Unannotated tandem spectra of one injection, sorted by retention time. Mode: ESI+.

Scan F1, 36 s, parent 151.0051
peakList = [(82.014, 67), (86.993, 72), (100.024, 456), (105.003, 270), (110.009, 75), (118.035, 154), (123.014, 59), (128.019, 999), (146.030, 175)]

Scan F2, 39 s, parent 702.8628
peakList = [(90.977, 322), (158.964, 410), (226.952, 999), (294.939, 53), (362.927, 176), (430.912, 77)]

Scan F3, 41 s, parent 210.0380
peakList = [(84.960, 999), (102.970, 228), (120.981, 124), (146.030, 64), (169.011, 185), (187.022, 975), (195.075, 87), (205.033, 144)]

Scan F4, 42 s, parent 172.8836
peakList = [(99.003, 78), (100.112, 38), (105.935, 32), (122.019, 400), (123.945, 50), (128.951, 78), (128.988, 28), (132.004, 85), (137.994, 28), (146.961, 82), (149.940, 44), (150.014, 670), (172.884, 999)]

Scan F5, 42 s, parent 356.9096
peakList = [(90.977, 999), (220.935, 778), (288.922, 302)]

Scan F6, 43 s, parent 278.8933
peakList = [(80.948, 999), (90.977, 144), (149.023, 47), (164.920, 65), (219.057, 319)]

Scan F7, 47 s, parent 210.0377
peakList = [(84.960, 946), (102.970, 244), (120.981, 125), (169.011, 181), (187.022, 999), (195.075, 48), (205.032, 155)]

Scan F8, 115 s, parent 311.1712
peakList = [(122.071, 413), (123.079, 238), (263.149, 58), (293.161, 999), (311.173, 502)]

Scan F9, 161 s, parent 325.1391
peakList = [(114.091, 87), (122.071, 88), (124.076, 99), (125.060, 74), (135.081, 68), (140.071, 999), (173.096, 79), (183.077, 148), (205.086, 275), (219.100, 106), (246.112, 76), (247.095, 191), (261.121, 71), (265.108, 151), (280.118, 72), (289.116, 153), (290.104, 71), (293.161, 250), (307.128, 395), (307.164, 135), (308.114, 148), (308.153, 73)]

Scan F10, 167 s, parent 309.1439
peakList = [(109.065, 32), (124.076, 54), (136.075, 28), (148.076, 63), (152.071, 33), (154.086, 42), (162.091, 33), (190.086, 99), (191.106, 31), (203.105, 30), (231.100, 54), (245.126, 29), (246.112, 53), (248.127, 33), (263.140, 59), (264.121, 55), (273.123, 77), (274.106, 56), (291.134, 291), (291.167, 33), (292.120, 73), (309.143, 999)]

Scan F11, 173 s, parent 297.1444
peakList = [(109.065, 112), (110.060, 336), (124.076, 243), (128.071, 125), (145.101, 118), (173.096, 146), (180.138, 203), (190.122, 178), (192.101, 145), (208.134, 243), (218.118, 154), (220.097, 108), (232.928, 299), (234.112, 240), (243.112, 192), (250.939, 261), (251.143, 110), (252.122, 382), (261.122, 404), (262.107, 354), (279.135, 917), (280.117, 999)]

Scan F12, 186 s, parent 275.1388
peakList = [(97.065, 41), (177.066, 40), (179.107, 21), (187.111, 17), (191.082, 43), (210.950, 17), (212.107, 59), (229.135, 52), (230.117, 28), (233.129, 417), (240.102, 77), (243.113, 27), (257.127, 129), (257.150, 72), (275.141, 999)]

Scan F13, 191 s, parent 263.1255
peakList = [(162.091, 51), (175.111, 39), (176.107, 38), (177.102, 52), (201.140, 36), (202.087, 53), (204.101, 35), (217.136, 107), (218.118, 76), (230.106, 36), (235.145, 57), (245.129, 857), (246.112, 85), (263.128, 999)]

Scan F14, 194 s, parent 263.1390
peakList = [(162.091, 31), (201.139, 43), (202.125, 32), (217.136, 106), (218.117, 63), (235.145, 48), (245.129, 742), (246.113, 73), (263.141, 999)]

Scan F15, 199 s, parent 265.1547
peakList = [(110.060, 22), (120.081, 82), (124.076, 33), (159.117, 26), (164.107, 21), (166.086, 122), (176.130, 20), (179.118, 45), (202.123, 36), (203.155, 30), (204.139, 30), (206.117, 24), (219.151, 48), (220.096, 42), (220.133, 58), (229.136, 46), (237.161, 25), (247.107, 31), (247.144, 229), (248.090, 22), (248.129, 54), (265.157, 999)]

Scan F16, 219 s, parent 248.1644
peakList = [(96.081, 12), (201.137, 12), (202.123, 25), (202.142, 95), (202.159, 19), (230.117, 118), (230.137, 298), (248.167, 999)]

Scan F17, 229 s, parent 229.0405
peakList = [(81.070, 33), (95.049, 39), (95.086, 30), (105.070, 46), (107.086, 44), (109.065, 45), (111.044, 40), (119.085, 39), (121.101, 29), (123.081, 70), (131.085, 29), (137.097, 32), (147.081, 56), (151.075, 69), (164.942, 30), (165.091, 72), (173.096, 29), (183.117, 31), (194.153, 32), (201.103, 35), (211.096, 57), (229.041, 999)]

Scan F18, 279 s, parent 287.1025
peakList = [(197.084, 42), (211.100, 40), (214.110, 303), (226.123, 364), (227.118, 47), (228.126, 80), (241.097, 68), (241.133, 114), (242.141, 154), (243.149, 999), (258.100, 51), (269.128, 106), (272.115, 41), (287.102, 885)]

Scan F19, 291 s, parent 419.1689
peakList = [(83.049, 46), (93.070, 51), (95.050, 48), (107.086, 49), (109.065, 56), (121.065, 48), (135.081, 65), (147.081, 42), (173.097, 44), (185.096, 42), (229.123, 48), (309.150, 43), (337.144, 57), (355.156, 63), (357.172, 69), (365.139, 41), (373.168, 70), (375.189, 64), (383.146, 83), (401.158, 246), (401.208, 67), (419.173, 999)]

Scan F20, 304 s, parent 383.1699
peakList = [(107.085, 203), (119.086, 198), (123.080, 206), (135.080, 185), (161.096, 211), (173.096, 241), (199.112, 184), (245.117, 193), (259.134, 231), (273.148, 202), (283.133, 199), (287.127, 184), (301.144, 308), (319.155, 226), (320.151, 375), (329.138, 234), (330.140, 188), (347.148, 408), (348.149, 338), (365.160, 415), (366.159, 447), (383.165, 999)]

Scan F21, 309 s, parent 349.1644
peakList = [(133.101, 141), (145.101, 125), (157.101, 192), (159.080, 122), (183.117, 126), (187.112, 134), (197.133, 136), (201.127, 123), (215.106, 136), (225.127, 177), (239.143, 170), (243.136, 189), (257.153, 266), (267.138, 288), (271.134, 156), (285.149, 489), (295.133, 149), (303.161, 230), (313.143, 449), (317.150, 258), (331.118, 235), (331.155, 999)]

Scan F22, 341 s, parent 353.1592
peakList = [(145.101, 266), (159.117, 324), (161.096, 240), (171.117, 232), (173.096, 308), (187.112, 303), (201.127, 254), (215.107, 233), (229.123, 446), (243.138, 386), (247.132, 290), (257.118, 271), (271.132, 341), (271.168, 285), (275.127, 270), (289.143, 679), (299.163, 243), (307.152, 326), (317.137, 577), (317.174, 399), (335.148, 817), (353.157, 999)]

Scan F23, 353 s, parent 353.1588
peakList = [(119.086, 156), (145.101, 148), (159.117, 157), (161.096, 178), (187.111, 152), (201.127, 178), (215.107, 155), (229.122, 256), (243.138, 219), (247.132, 151), (257.117, 166), (271.133, 223), (271.166, 157), (275.127, 191), (289.143, 392), (307.153, 250), (317.138, 420), (317.174, 252), (318.140, 161), (335.148, 455), (336.149, 189), (353.157, 999)]

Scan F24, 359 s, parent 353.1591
peakList = [(145.101, 122), (159.117, 135), (171.117, 131), (173.096, 140), (187.112, 156), (201.127, 133), (205.122, 124), (215.107, 134), (229.122, 202), (243.138, 146), (247.133, 142), (257.117, 146), (271.133, 197), (275.128, 193), (289.144, 288), (307.153, 208), (317.138, 284), (317.175, 202), (318.140, 138), (335.149, 407), (336.148, 167), (353.157, 999)]

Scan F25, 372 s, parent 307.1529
peakList = [(145.101, 49), (157.101, 51), (159.080, 46), (159.117, 53), (171.117, 43), (173.096, 49), (173.132, 59), (177.090, 56), (187.112, 56), (201.127, 69), (215.107, 60), (215.143, 68), (219.138, 46), (229.122, 63), (243.138, 128), (247.132, 58), (249.110, 67), (261.112, 44), (261.148, 134), (271.132, 82), (289.143, 208), (307.151, 999)]

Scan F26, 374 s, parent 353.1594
peakList = [(145.101, 310), (159.117, 375), (173.096, 338), (187.112, 388), (201.128, 331), (215.107, 331), (229.122, 417), (243.139, 406), (271.133, 416), (271.169, 340), (275.128, 404), (289.144, 636), (289.180, 323), (293.138, 338), (307.154, 493), (317.138, 636), (317.175, 465), (318.141, 412), (335.149, 930), (335.185, 425), (336.151, 536), (353.157, 999)]

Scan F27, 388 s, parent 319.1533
peakList = [(145.101, 49), (157.101, 64), (161.096, 45), (171.117, 71), (173.096, 47), (185.133, 53), (199.112, 63), (199.148, 47), (213.128, 99), (227.143, 75), (231.138, 57), (241.122, 56), (245.153, 56), (255.138, 138), (259.133, 74), (273.148, 204), (273.184, 65), (275.161, 103), (283.133, 74), (301.143, 199), (301.179, 64), (319.152, 999)]

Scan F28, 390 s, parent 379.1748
peakList = [(119.085, 103), (157.101, 124), (159.117, 102), (161.096, 102), (171.117, 109), (227.143, 124), (255.139, 146), (269.154, 152), (273.149, 112), (283.133, 118), (287.164, 112), (297.149, 201), (301.144, 134), (315.159, 321), (317.174, 108), (319.154, 100), (333.169, 243), (343.154, 298), (343.191, 104), (361.164, 482), (362.165, 122), (379.172, 999)]

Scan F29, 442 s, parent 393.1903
peakList = [(109.065, 130), (119.086, 146), (133.101, 138), (149.096, 127), (159.117, 139), (171.117, 142), (197.132, 127), (201.127, 125), (217.123, 138), (255.138, 140), (269.153, 232), (283.169, 132), (287.165, 130), (297.148, 139), (311.163, 137), (315.159, 175), (329.174, 300), (347.186, 215), (357.168, 189), (361.163, 184), (375.179, 507), (393.195, 999)]

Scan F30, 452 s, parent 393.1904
peakList = [(107.086, 177), (119.086, 145), (133.101, 143), (149.096, 168), (157.102, 171), (161.096, 161), (171.117, 180), (199.112, 144), (255.138, 153), (269.154, 182), (297.148, 155), (311.165, 151), (315.160, 154), (329.175, 236), (329.211, 148), (333.170, 172), (347.186, 211), (357.168, 272), (357.206, 170), (361.164, 176), (375.178, 341), (393.193, 999)]

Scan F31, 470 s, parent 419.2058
peakList = [(83.049, 103), (107.085, 145), (119.085, 140), (121.101, 132), (133.101, 101), (135.080, 101), (147.117, 112), (161.096, 94), (171.116, 95), (175.111, 95), (187.111, 109), (197.133, 98), (223.149, 111), (327.194, 108), (337.178, 103), (355.190, 136), (357.167, 90), (383.184, 157), (387.138, 98), (387.181, 140), (401.197, 245), (419.212, 999)]

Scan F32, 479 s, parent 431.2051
peakList = [(91.055, 61), (95.085, 67), (107.085, 77), (109.065, 69), (109.101, 62), (119.085, 64), (145.101, 68), (159.117, 60), (185.133, 64), (213.128, 67), (321.151, 70), (367.190, 157), (367.229, 89), (369.207, 74), (371.185, 100), (385.200, 58), (390.157, 108), (390.202, 96), (395.182, 62), (413.194, 156), (413.238, 83), (431.210, 999)]

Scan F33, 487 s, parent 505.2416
peakList = [(93.070, 98), (95.085, 71), (107.085, 154), (109.101, 72), (119.086, 123), (121.065, 89), (121.101, 130), (123.117, 71), (133.101, 104), (145.101, 89), (171.117, 100), (175.112, 75), (179.107, 68), (187.111, 74), (189.128, 83), (199.110, 72), (203.106, 80), (223.149, 77), (354.400, 69), (377.168, 85), (423.256, 94), (505.242, 999)]

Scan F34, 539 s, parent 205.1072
peakList = [(153.003, 105), (155.019, 217), (159.117, 40), (171.014, 999), (197.066, 284)]

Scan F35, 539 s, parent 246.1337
peakList = [(153.003, 138), (155.019, 195), (171.014, 999), (179.055, 148), (197.066, 803), (205.107, 100), (223.118, 396)]

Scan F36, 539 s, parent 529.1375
peakList = [(137.085, 50), (187.112, 49), (225.043, 318), (243.055, 137), (251.024, 249), (269.033, 558), (307.049, 999), (325.060, 894), (348.078, 120), (511.236, 65)]

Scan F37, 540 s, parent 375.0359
peakList = [(105.070, 46), (169.102, 45), (197.133, 56), (203.107, 51), (211.147, 46), (213.128, 46), (223.148, 47), (225.164, 48), (245.078, 999), (283.170, 63), (283.207, 45), (293.155, 51), (297.182, 51), (311.165, 46), (311.202, 67), (315.159, 67), (315.195, 51), (329.174, 45), (329.210, 73), (339.195, 68), (357.168, 134), (357.207, 80)]

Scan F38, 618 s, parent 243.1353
peakList = [(83.086, 47), (91.939, 48), (95.085, 69), (109.101, 90), (121.101, 66), (122.107, 51), (133.101, 48), (178.960, 51), (184.888, 106), (197.133, 50), (226.081, 91), (229.179, 60), (243.137, 999)]

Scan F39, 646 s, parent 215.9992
peakList = [(87.977, 999), (151.939, 93), (173.989, 675)]

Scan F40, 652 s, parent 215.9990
peakList = [(87.977, 999), (151.939, 71), (173.989, 619), (175.097, 49)]

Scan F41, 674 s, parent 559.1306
peakList = [(76.897, 25), (91.057, 104), (91.865, 35), (93.054, 47), (166.019, 37), (224.066, 46), (225.062, 56), (227.040, 51), (287.008, 77), (357.072, 46), (358.068, 126), (359.067, 78), (360.065, 71), (376.080, 36), (559.132, 999)]

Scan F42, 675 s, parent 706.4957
peakList = [(91.058, 85), (223.064, 44), (285.010, 50), (299.062, 95), (301.061, 59), (327.079, 129), (355.071, 52), (357.069, 47), (359.029, 40), (383.141, 303), (439.204, 574), (495.267, 999), (551.329, 639), (607.391, 632), (663.454, 365)]

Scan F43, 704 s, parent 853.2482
peakList = [(91.057, 999), (92.057, 99), (93.054, 104), (167.056, 211), (223.064, 159), (225.042, 200), (268.979, 114), (285.010, 245), (286.009, 267), (287.008, 136), (299.061, 397), (300.061, 334), (301.060, 232), (355.069, 483), (356.071, 448), (357.069, 346), (358.068, 199), (359.028, 233), (360.027, 239), (361.026, 309), (362.026, 108), (432.084, 104)]

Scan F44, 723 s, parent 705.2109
peakList = [(91.057, 999), (167.056, 185), (223.063, 287), (224.064, 169), (225.042, 175), (285.008, 288), (286.010, 208), (287.007, 256), (299.060, 310), (300.061, 401), (301.060, 296), (355.070, 297), (356.070, 499), (357.068, 575), (358.068, 479), (359.029, 217), (360.030, 320), (361.027, 383), (362.027, 263), (373.098, 154), (374.093, 167), (432.088, 266)]

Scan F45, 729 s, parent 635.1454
peakList = [(84.907, 48), (90.977, 109), (158.964, 77), (189.816, 51), (217.953, 54), (226.952, 122), (327.677, 59), (472.857, 67), (635.147, 999)]

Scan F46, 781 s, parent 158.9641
peakList = [(77.014, 71), (90.977, 999), (118.040, 119), (132.056, 49), (136.051, 141)]

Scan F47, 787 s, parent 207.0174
peakList = [(115.964, 999), (116.972, 75), (133.975, 461), (156.991, 127), (165.991, 82), (184.001, 145)]

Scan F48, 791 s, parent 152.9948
peakList = [(79.997, 61), (88.004, 171), (88.952, 201), (89.002, 999), (97.010, 95), (98.007, 499), (98.017, 63), (100.014, 319), (101.011, 122), (106.963, 42), (109.020, 54), (111.020, 66), (111.968, 815), (112.018, 464), (115.964, 68), (117.959, 287), (118.967, 60), (129.979, 428), (133.974, 42), (135.970, 181), (140.975, 115), (152.995, 74)]

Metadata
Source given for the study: environmental samples
Acquired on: Q Exactive
Study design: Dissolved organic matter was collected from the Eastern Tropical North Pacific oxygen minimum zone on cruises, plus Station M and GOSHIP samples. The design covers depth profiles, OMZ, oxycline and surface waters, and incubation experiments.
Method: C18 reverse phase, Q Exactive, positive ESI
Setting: oxycline
Material: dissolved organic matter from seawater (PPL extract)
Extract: solid phase extraction (PPL), methanol
Dataset: Lab ETNP 2017 and 2018
